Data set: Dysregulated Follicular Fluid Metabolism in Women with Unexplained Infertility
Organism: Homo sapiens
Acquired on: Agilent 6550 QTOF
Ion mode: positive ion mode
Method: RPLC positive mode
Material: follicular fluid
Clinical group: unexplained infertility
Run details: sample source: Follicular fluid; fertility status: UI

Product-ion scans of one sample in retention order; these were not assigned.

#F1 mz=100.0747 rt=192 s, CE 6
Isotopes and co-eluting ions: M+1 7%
100.075=100; 100.115=2;
100.443=2

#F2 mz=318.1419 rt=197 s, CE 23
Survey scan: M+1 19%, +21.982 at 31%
111.042=3; 123.042=2;
131.047=3; 138.051=3;
139.034=2; 139.074=1;
149.057=2; 151.071=2;
152.104=3; 166.083=2;
167.067=2; 177.089=2;
179.092=5; 180.099=11;
181.102=1; 200.925=1;
203.008=3; 208.130=100;
209.133=6; 210.133=2;
231.038=1; 259.068=1

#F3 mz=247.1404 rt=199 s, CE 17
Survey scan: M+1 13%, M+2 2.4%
117.052=1; 118.062=9;
132.078=1; 132.904=1;
142.063=1; 143.071=3;
144.040=2; 144.078=17;
146.058=90; 147.060=4;
170.057=7; 171.061=1;
188.068=100; 189.071=6;
247.141=2

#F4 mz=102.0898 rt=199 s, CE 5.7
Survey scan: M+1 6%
102.090=100

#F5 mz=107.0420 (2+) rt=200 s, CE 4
109.063=100

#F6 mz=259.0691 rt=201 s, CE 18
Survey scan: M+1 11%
103.050=15; 104.105=21;
111.042=21; 114.980=16;
123.042=100; 131.047=43;
133.000=11; 139.037=40;
139.072=17; 140.957=26;
142.999=23; 149.057=61;
151.072=46; 158.969=10;
166.985=7; 167.067=37;
168.070=9; 177.086=19;
184.996=24; 198.998=15;
203.008=36; 204.011=15

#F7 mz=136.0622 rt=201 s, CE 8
107.047=100; 107.083=50;
109.063=50; 111.043=37;
117.067=96; 117.990=32;
118.062=27; 119.040=23;
120.041=42; 125.952=35

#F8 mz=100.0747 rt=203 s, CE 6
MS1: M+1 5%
100.020=2; 100.074=100

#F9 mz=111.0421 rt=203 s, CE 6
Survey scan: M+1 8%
110.095=4; 111.042=100;
111.078=4

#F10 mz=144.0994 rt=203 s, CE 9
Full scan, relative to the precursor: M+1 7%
104.953=1; 114.983=1;
115.051=3; 116.106=1;
117.058=3; 118.070=2;
128.052=1; 144.099=100

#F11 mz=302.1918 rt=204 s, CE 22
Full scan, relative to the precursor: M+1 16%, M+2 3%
100.035=1; 101.021=4;
102.090=100; 103.093=4;
113.939=1; 123.114=35;
124.119=6; 128.104=5;
180.095=1; 183.882=2;
184.165=2; 185.879=2;
224.917=1; 226.922=1;
302.192=14

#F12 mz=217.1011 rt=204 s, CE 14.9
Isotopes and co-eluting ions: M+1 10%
102.011=6; 111.978=4;
114.980=14; 115.974=5;
116.994=11; 117.994=10;
118.083=10; 120.979=12;
127.020=4; 146.078=6;
157.948=6; 158.972=10;
159.060=12; 159.075=6;
160.022=6; 160.043=7;
161.036=5; 161.068=9;
176.112=4; 189.051=6;
199.001=7; 217.101=100

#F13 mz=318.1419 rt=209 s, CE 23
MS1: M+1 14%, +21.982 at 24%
111.042=4; 123.040=1;
131.047=3; 138.052=6;
139.036=2; 139.055=1;
149.056=4; 151.073=2;
152.105=2; 166.083=3;
167.067=1; 177.086=2;
179.091=6; 180.099=12;
208.130=100; 209.135=5;
210.137=1; 259.068=2

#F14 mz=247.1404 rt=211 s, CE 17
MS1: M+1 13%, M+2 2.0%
115.053=1; 118.063=18;
137.092=1; 141.982=1;
142.059=1; 143.071=1;
144.078=21; 145.081=2;
146.058=94; 147.061=7;
170.057=5; 188.067=100;
189.071=7; 190.073=2;
247.143=1

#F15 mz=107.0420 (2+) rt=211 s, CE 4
109.100=69; 110.056=100

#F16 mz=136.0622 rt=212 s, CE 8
107.046=25; 107.083=21;
108.084=10; 109.034=7;
110.103=8; 111.041=24;
118.063=24; 118.918=7;
119.025=7; 119.046=18;
120.026=5; 120.042=27;
136.060=100

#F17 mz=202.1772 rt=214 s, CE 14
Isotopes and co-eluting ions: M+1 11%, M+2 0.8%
102.090=85; 103.091=4;
114.968=1; 123.115=6;
125.057=1; 128.108=2;
146.116=3; 156.999=2;
158.058=1; 175.013=1;
202.177=100

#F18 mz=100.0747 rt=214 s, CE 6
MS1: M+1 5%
100.074=100

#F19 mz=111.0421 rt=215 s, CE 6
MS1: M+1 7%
110.058=4; 111.042=100;
111.078=4

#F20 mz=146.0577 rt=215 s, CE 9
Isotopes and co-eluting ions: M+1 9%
104.053=4; 105.032=3;
105.071=2; 116.109=1;
117.057=3; 117.106=2;
118.063=100; 119.066=9;
146.057=42

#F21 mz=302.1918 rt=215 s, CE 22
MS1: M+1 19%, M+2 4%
101.022=3; 102.090=100;
123.115=28; 124.120=2;
128.106=4; 138.088=3;
145.049=2; 147.933=2;
161.934=2; 174.922=2;
175.938=2; 180.970=2;
183.110=3; 184.166=3;
185.878=5; 188.085=1;
196.072=3; 202.102=2;
208.132=3; 210.145=3;
238.086=2; 302.194=23

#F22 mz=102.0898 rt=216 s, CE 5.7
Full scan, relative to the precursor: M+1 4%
101.077=74; 101.300=2;
102.090=100; 102.126=24;
102.513=4

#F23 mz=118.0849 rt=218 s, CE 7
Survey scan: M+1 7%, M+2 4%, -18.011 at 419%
117.055=15; 117.065=6;
118.063=78; 118.084=100

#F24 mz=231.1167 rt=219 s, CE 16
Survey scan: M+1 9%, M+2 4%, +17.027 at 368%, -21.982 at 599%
100.074=57; 112.967=9;
113.975=5; 114.088=6;
114.981=4; 115.004=5;
116.993=32; 130.975=5;
131.926=6; 132.900=5;
132.970=23; 139.035=8;
142.951=5; 143.055=5;
143.985=4; 148.943=10;
156.962=4; 157.000=4;
175.015=6; 181.092=4;
203.005=10; 231.117=100

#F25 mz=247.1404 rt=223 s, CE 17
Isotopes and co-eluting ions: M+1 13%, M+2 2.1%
115.053=1; 117.066=2;
118.063=23; 119.066=1;
130.987=1; 132.968=1;
142.062=3; 143.070=3;
144.042=2; 144.079=21;
145.081=1; 146.058=96;
147.061=3; 148.942=1;
170.057=4; 188.067=100;
189.070=8; 211.128=1

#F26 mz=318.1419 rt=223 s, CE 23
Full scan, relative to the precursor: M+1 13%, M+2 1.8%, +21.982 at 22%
111.041=2; 123.042=1;
131.046=1; 137.043=2;
138.052=5; 139.035=2;
142.119=1; 149.057=2;
151.072=1; 152.105=1;
166.082=3; 177.088=2;
179.092=3; 180.098=11;
203.009=2; 208.129=100;
209.132=6; 231.038=2;
259.070=4

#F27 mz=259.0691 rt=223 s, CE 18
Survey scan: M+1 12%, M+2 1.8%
103.052=9; 111.041=47;
123.041=100; 124.043=7;
131.047=43; 138.990=5;
139.036=28; 139.072=11;
147.018=5; 149.057=27;
151.071=16; 152.074=7;
167.067=28; 169.031=5;
175.014=9; 176.016=6;
177.089=20; 178.091=7;
184.996=18; 203.007=32;
231.036=9; 259.070=9

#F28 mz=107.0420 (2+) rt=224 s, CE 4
109.053=37; 109.064=100;
111.043=13

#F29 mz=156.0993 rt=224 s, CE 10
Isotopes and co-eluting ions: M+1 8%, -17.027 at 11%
100.028=5; 100.074=90;
107.043=8; 110.055=2;
111.983=1; 113.962=11;
114.963=1; 115.001=1;
115.052=8; 116.012=2;
116.057=4; 116.068=3;
120.952=2; 122.091=2;
124.955=2; 128.105=1;
129.066=9; 136.930=6;
138.059=3; 139.092=4;
154.073=4; 156.099=100

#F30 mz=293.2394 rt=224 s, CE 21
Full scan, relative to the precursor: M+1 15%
100.073=2; 101.058=2;
102.090=4; 107.083=1;
122.068=1; 137.105=1;
142.122=9; 143.122=1;
147.078=1; 155.077=3;
160.081=2; 160.131=100;
161.134=7; 162.138=1;
165.084=1; 172.009=1;
202.117=1; 212.090=1;
215.088=1; 277.122=2

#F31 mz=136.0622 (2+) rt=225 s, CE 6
105.030=10; 107.044=33;
107.083=28; 109.027=7;
109.049=26; 109.089=15;
111.042=6; 117.895=6;
117.993=7; 119.032=18;
119.067=20; 119.204=6;
120.038=31; 122.080=31;
138.053=100; 138.088=62

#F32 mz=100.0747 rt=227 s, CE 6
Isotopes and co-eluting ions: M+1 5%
100.074=100; 100.129=1

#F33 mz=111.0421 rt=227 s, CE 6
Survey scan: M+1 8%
111.042=100; 111.079=10

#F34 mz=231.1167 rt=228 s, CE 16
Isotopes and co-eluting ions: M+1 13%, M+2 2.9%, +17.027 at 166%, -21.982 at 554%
100.074=20; 103.907=5;
109.054=3; 109.098=3;
113.973=3; 114.016=3;
114.088=9; 114.945=3;
116.973=4; 128.996=3;
132.968=13; 140.955=2;
145.070=6; 148.942=3;
156.133=3; 156.925=3;
163.048=3; 184.995=5;
198.156=4; 201.068=2;
203.006=5; 231.117=100

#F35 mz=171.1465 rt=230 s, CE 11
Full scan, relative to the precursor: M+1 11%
100.071=2; 111.041=4;
112.041=3; 112.074=100;
112.964=8; 113.077=7;
113.963=7; 115.052=10;
124.062=6; 127.051=2;
129.100=10; 129.992=6;
130.028=3; 130.048=3;
130.083=16; 138.018=2;
142.061=4; 143.081=2;
143.154=2; 144.081=4;
154.155=3; 171.146=82

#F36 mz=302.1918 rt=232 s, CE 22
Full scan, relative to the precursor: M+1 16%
102.090=100; 103.035=5;
103.090=4; 119.083=7;
123.116=37; 126.053=6;
128.106=11; 132.900=5;
139.069=6; 139.092=4;
143.085=4; 145.048=21;
154.971=4; 162.073=22;
165.052=4; 182.125=4;
185.879=7; 187.074=5;
200.067=5; 202.104=43;
208.131=5; 302.194=42

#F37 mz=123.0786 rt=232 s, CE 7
105.067=2; 107.085=3;
109.089=2; 123.079=100

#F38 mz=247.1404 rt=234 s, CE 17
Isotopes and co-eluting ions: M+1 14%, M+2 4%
118.063=11; 142.063=2;
143.070=2; 144.078=14;
146.058=72; 147.061=2;
160.073=2; 170.058=3;
171.060=1; 188.067=100;
189.071=7

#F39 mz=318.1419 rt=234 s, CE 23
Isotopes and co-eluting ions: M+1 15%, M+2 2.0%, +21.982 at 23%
111.042=2; 123.042=2;
131.048=2; 138.052=5;
139.038=2; 149.057=3;
151.075=1; 152.104=1;
166.083=4; 177.088=1;
179.091=3; 180.099=7;
181.101=1; 208.130=100;
209.133=6; 259.067=1

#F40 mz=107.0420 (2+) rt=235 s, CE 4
109.049=13; 109.062=100;
109.098=37

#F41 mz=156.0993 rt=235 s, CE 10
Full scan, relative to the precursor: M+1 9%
100.074=100; 101.079=5;
107.042=21; 110.069=6;
110.094=3; 111.982=8;
113.056=5; 113.960=16;
115.005=1; 115.053=2;
122.974=4; 127.047=6;
128.058=5; 129.097=3;
137.092=5; 138.092=2;
138.990=4; 139.092=2;
156.099=96

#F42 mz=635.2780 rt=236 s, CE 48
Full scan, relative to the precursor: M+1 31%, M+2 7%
103.049=1; 138.052=3;
164.926=2; 166.084=3;
180.100=3; 208.129=100;
209.133=2; 223.010=1;
259.068=2

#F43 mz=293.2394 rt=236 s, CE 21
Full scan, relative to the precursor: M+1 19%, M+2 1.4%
100.074=1; 102.089=10;
109.025=1; 118.062=1;
119.083=2; 123.063=1;
123.113=1; 134.067=2;
136.928=1; 142.119=8;
150.108=1; 160.131=100;
161.134=4; 200.067=1;
237.101=1; 247.159=1;
277.112=2; 278.070=2;
293.236=3

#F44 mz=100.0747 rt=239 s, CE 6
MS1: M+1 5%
100.074=100; 100.112=1;
100.129=1

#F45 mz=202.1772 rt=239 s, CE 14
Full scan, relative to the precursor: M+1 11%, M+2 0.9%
102.016=2; 102.089=86;
102.922=2; 104.068=3;
113.954=1; 114.130=1;
118.065=1; 123.114=5;
124.120=3; 124.966=4;
142.972=2; 142.999=2;
143.993=6; 144.077=3;
144.098=1; 145.051=2;
146.115=5; 147.076=1;
158.066=1; 159.083=1;
171.060=1; 202.177=100

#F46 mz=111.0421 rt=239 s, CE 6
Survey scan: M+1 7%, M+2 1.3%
110.059=1; 111.042=100;
111.078=13

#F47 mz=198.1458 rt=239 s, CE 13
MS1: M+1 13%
112.986=1; 113.984=2;
114.018=1; 114.983=2;
120.947=1; 123.078=5;
133.096=5; 139.109=3;
141.007=1; 156.089=2;
158.150=2; 161.105=1;
162.107=1; 181.129=1;
198.146=100

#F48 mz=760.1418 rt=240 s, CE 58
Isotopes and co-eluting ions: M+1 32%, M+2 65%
108.080=2; 122.059=4;
138.051=9; 149.060=3;
150.049=4; 154.979=5;
166.082=2; 179.087=3;
180.101=7; 185.031=2;
192.094=2; 203.004=1;
206.113=2; 207.122=3;
208.130=100; 208.258=1;
259.070=2; 456.138=1;
617.756=1; 684.946=2

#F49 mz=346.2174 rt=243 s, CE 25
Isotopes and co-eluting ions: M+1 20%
101.021=4; 102.090=100;
103.093=7; 115.075=2;
121.062=1; 123.115=29;
127.075=2; 128.104=5;
138.088=1; 145.046=6;
146.052=1; 149.092=3;
159.084=1; 167.102=1;
188.104=2; 216.100=1;
217.094=1; 227.085=1;
233.127=2; 255.110=1;
285.033=1; 346.216=4

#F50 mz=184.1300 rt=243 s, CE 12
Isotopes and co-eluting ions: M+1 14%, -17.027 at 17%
100.957=2; 107.044=2;
109.099=2; 111.080=2;
123.102=3; 124.110=21;
125.021=4; 125.092=2;
125.869=3; 126.089=100;
127.023=26; 127.092=8;
127.959=2; 128.097=2;
135.076=4; 137.093=4;
141.066=2; 141.953=3;
143.114=2; 156.072=2;
166.118=4; 184.130=48

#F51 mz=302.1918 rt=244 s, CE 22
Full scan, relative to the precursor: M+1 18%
101.023=15; 102.062=8;
102.089=63; 115.036=8;
123.114=49; 124.990=7;
126.052=5; 132.062=9;
137.092=8; 139.073=5;
142.961=8; 145.046=48;
160.082=11; 161.056=9;
162.072=52; 163.094=7;
177.084=5; 185.878=18;
202.104=100; 245.122=6;
257.073=6; 302.191=69

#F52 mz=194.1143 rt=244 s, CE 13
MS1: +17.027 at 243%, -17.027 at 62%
107.047=17; 109.060=3;
111.051=3; 115.057=5;
118.991=3; 121.024=4;
121.098=5; 122.064=4;
125.095=4; 129.031=4;
132.077=3; 135.042=92;
136.042=9; 136.993=5;
137.057=7; 137.093=5;
139.035=4; 145.057=4;
151.109=7; 176.070=4;
177.088=4; 194.114=100

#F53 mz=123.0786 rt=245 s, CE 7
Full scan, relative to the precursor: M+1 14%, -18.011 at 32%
105.032=2; 123.078=100

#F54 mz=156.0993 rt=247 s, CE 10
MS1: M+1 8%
100.073=2; 110.094=11;
111.104=2; 112.104=1;
138.088=1; 156.100=100

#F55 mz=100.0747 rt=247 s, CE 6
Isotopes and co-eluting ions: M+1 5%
100.074=100; 100.112=1

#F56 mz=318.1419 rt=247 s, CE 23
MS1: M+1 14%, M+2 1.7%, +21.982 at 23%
111.042=3; 123.042=2;
138.052=5; 149.056=1;
151.073=2; 152.104=2;
166.083=3; 167.066=1;
177.088=2; 179.090=4;
180.099=8; 203.007=1;
208.130=100; 209.133=7;
259.068=1

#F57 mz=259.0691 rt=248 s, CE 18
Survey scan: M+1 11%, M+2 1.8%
103.052=4; 104.105=5;
111.043=34; 123.042=100;
129.006=7; 131.047=43;
138.994=3; 139.036=40;
139.073=11; 149.057=70;
150.059=4; 151.071=50;
152.077=8; 157.002=6;
167.067=27; 175.013=5;
177.088=13; 184.997=8;
198.995=4; 203.008=45;
231.040=4; 259.070=7

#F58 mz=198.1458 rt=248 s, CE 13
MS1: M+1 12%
100.073=1; 109.100=2;
111.077=1; 111.114=1;
114.098=1; 126.965=1;
135.112=2; 139.003=1;
140.104=1; 141.034=2;
142.083=1; 158.154=1;
162.977=1; 198.145=100

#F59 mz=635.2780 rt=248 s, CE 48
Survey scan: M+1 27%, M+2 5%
111.042=2; 138.052=3;
149.057=3; 166.082=2;
177.085=1; 179.089=3;
180.097=5; 208.130=100;
209.133=2; 259.070=3

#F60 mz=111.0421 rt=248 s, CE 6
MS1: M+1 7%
110.040=1; 110.070=3;
110.095=8; 111.042=100;
111.078=14; 111.101=4

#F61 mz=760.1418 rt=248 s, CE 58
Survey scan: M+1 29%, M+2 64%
111.044=2; 120.041=1;
131.047=1; 137.044=1;
138.052=5; 152.108=1;
166.082=2; 177.089=2;
179.091=7; 180.099=12;
181.101=1; 208.129=100;
209.134=1

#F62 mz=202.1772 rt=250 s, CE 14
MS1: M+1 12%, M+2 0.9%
102.089=55; 103.092=5;
111.041=9; 112.046=2;
115.054=3; 115.977=2;
123.075=1; 123.114=6;
126.033=4; 129.006=4;
139.035=5; 141.088=3;
143.985=2; 145.022=3;
147.016=4; 156.982=1;
157.004=2; 158.059=11;
167.069=2; 175.010=5;
184.995=2; 202.177=100

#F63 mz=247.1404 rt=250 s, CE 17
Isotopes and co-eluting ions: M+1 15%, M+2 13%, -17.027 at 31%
103.950=2; 110.982=2;
115.051=3; 117.067=3;
118.063=26; 119.063=2;
127.051=2; 129.989=3;
132.970=2; 144.078=23;
145.083=1; 146.057=100;
147.058=3; 148.940=3;
160.073=5; 170.056=4;
188.067=81; 189.070=5;
190.074=2; 192.153=2;
201.098=2; 247.138=2
